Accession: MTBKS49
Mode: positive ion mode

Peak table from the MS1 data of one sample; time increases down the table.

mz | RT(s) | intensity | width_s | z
789.474 | 796 | 6.3e1 | 7 | -
424.194 | 796 | 3.8e1 | 9 | -
548.369 | 796 | 3.5e1 | 6 | -
595.381 | 797 | 6.9e1 | 6 | -
442.203 | 797 | 4.7e1 | 6 | -
641.278 | 797 | 1.0e2 | 7 | -
147.932 | 798 | 9.5e1 | 39 | -
617.409 | 798 | 5.0e1 | 12 | -
631.403 | 798 | 4.3e1 | 6 | -
284.908 | 798 | 3.9e1 | 5 | -
381.149 | 799 | 4.1e1 | 10 | -
223.985 | 799 | 3.4e1 | 4 | -
629.437 | 799 | 1.0e2 | 7 | -
433.196 | 799 | 6.0e1 | 4 | -
622.272 | 799 | 5.8e1 | 7 | -
425.197 | 799 | 4.2e1 | 7 | -
630.426 | 800 | 4.6e1 | 7 | -
383.149 | 800 | 4.1e1 | 6 | -
284.902 | 800 | 3.6e1 | 3 | -
831.471 | 800 | 3.5e1 | 10 | -
633.409 | 800 | 9.4e1 | 5 | -
614.420 | 801 | 5.4e1 | 4 | -
548.360 | 801 | 3.9e1 | 8 | -
424.199 | 801 | 3.4e1 | 5 | -
649.408 | 802 | 3.2e1 | 7 | -
383.248 | 802 | 3.3e1 | 4 | -
753.279 | 803 | 4.9e1 | 12 | -
630.440 | 803 | 4.3e1 | 5 | -
789.466 | 803 | 6.2e1 | 4 | -
843.517 | 803 | 6.1e1 | 12 | -
685.260 | 803 | 3.8e1 | 12 | -
670.284 | 803 | 3.4e1 | 8 | -
138.978 | 804 | 9.3e1 | 46 | -
705.274 | 804 | 9.2e1 | 30 | -
688.274 | 804 | 5.2e1 | 6 | -
432.698 | 804 | 4.5e1 | 5 | -
691.278 | 804 | 4.4e1 | 12 | 1
753.266 | 804 | 4.1e1 | 9 | -
614.406 | 804 | 8.2e1 | 7 | -
529.357 | 804 | 6.3e1 | 8 | -
